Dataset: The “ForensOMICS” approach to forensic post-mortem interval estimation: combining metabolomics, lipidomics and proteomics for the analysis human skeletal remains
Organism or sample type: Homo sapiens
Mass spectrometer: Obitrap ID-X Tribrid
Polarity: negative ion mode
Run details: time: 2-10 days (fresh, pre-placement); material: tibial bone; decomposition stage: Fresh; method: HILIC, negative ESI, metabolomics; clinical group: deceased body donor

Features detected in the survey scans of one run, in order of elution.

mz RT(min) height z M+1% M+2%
666.274 2.40 5.9e4 - - -
806.260 2.40 4.5e4 1 47 -
721.487 2.40 4.4e4 1 47 -
535.384 2.40 4.1e4 - - -
769.411 2.40 3.8e4 - - -
734.261 2.40 3.6e4 - - -
886.218 2.40 3.3e4 - - -
654.307 2.40 3.3e4 - - -
874.246 2.40 3.1e4 - - -
414.320 2.40 3.0e4 - - -
530.300 2.41 1.4e5 1 25 32
592.290 2.41 1.4e5 1 29 -
624.289 2.41 1.1e5 1 32 -
530.368 2.41 7.2e4 - - -
557.318 2.41 7.0e4 - - -
880.264 2.41 7.0e4 1 26 -
723.465 2.41 5.0e4 - - -
1171.631 2.41 4.6e4 - - -
543.900 2.41 4.5e4 - - -
760.264 2.42 6.6e4 1 48 -
750.244 2.42 5.9e4 1 39 -
536.792 2.42 4.5e4 - - -
948.251 2.42 3.7e4 - - -
421.297 2.43 1.1e5 1 26 -
1129.660 2.43 3.6e4 1 82 -
556.315 2.44 6.8e4 - - -
443.347 2.44 5.8e4 - - -
379.320 2.44 4.8e4 - - -
520.264 2.44 3.6e4 - - -
625.304 2.44 3.5e4 - - -
1061.674 2.45 1.3e5 1 55 30
493.067 2.45 1.3e5 1 41 24
838.292 2.45 6.0e4 - - -
686.294 2.45 4.9e4 - - -
696.301 2.45 3.9e4 - - -
718.293 2.45 3.3e4 - - -
419.255 2.46 1.3e5 - - -
707.544 2.46 1.3e5 1 65 -
371.218 2.46 1.1e5 - - -
602.368 2.46 1.1e5 - - -
471.330 2.46 7.9e4 1 42 -
361.273 2.46 7.8e4 1 28 -
1087.689 2.46 3.9e4 - - -
852.589 2.46 3.3e4 - - -
867.616 2.46 3.1e4 1 81 -
631.473 2.46 2.9e4 - - -
403.156 2.47 8.1e4 - - -
506.323 2.47 8.1e4 1 33 -
607.471 2.47 6.7e4 1 48 -
618.306 2.47 6.3e4 1 33 -
916.630 2.47 4.1e4 1 47 -
677.551 2.47 3.4e4 1 67 -
422.325 2.48 6.6e4 1 30 -
650.305 2.48 4.1e4 - - -
708.274 2.48 3.5e4 - - -
417.335 2.48 3.2e4 - - -
776.261 2.48 3.1e4 - - -
823.553 2.48 2.9e4 - - -
770.305 2.49 1.0e5 1 37 -
489.284 2.49 5.7e4 - - -
603.370 2.49 5.6e4 - - -
439.352 2.49 4.2e4 - - -
906.278 2.49 3.2e4 - - -
353.141 2.50 8.2e4 - - -
546.279 2.50 6.4e4 1 29 -
625.429 2.50 5.2e4 - - -
694.427 2.50 4.3e4 - - -
893.632 2.50 3.3e4 - - -
614.266 2.50 3.0e4 - - -
485.346 2.52 1.0e5 1 31 -
469.127 2.52 5.9e4 - - -
852.556 2.52 5.8e4 1 60 -
600.373 2.52 5.5e4 - - -
723.501 2.52 3.6e4 1 53 -
810.578 2.52 3.0e4 - - -
697.485 2.53 9.3e4 1 49 -
553.035 2.53 5.2e4 - - -
527.287 2.53 5.1e4 - - -
674.606 2.53 4.7e4 - - -
537.199 2.53 3.7e4 - - -
781.544 2.53 3.5e4 - - -
675.609 2.53 3.3e4 - - -
597.398 2.53 3.0e4 - - -
651.445 2.54 6.0e4 1 42 -
650.606 2.55 1.1e5 1 47 -
612.508 2.55 8.6e4 1 27 -
484.360 2.55 6.7e4 - - -
683.544 2.55 4.9e4 1 46 -
592.320 2.55 4.7e4 - - -
748.646 2.55 3.5e4 - - -
468.335 2.55 3.1e4 - - -
387.285 2.56 1.1e5 1 19 -
511.362 2.56 9.8e4 1 50 -
835.590 2.56 7.3e4 - - -
530.349 2.56 7.2e4 - - -
406.344 2.56 7.1e4 1 29 33
552.347 2.56 5.0e4 - - -
433.362 2.56 4.9e4 - - -
512.175 2.56 4.8e4 - - -
531.351 2.56 4.2e4 - - -
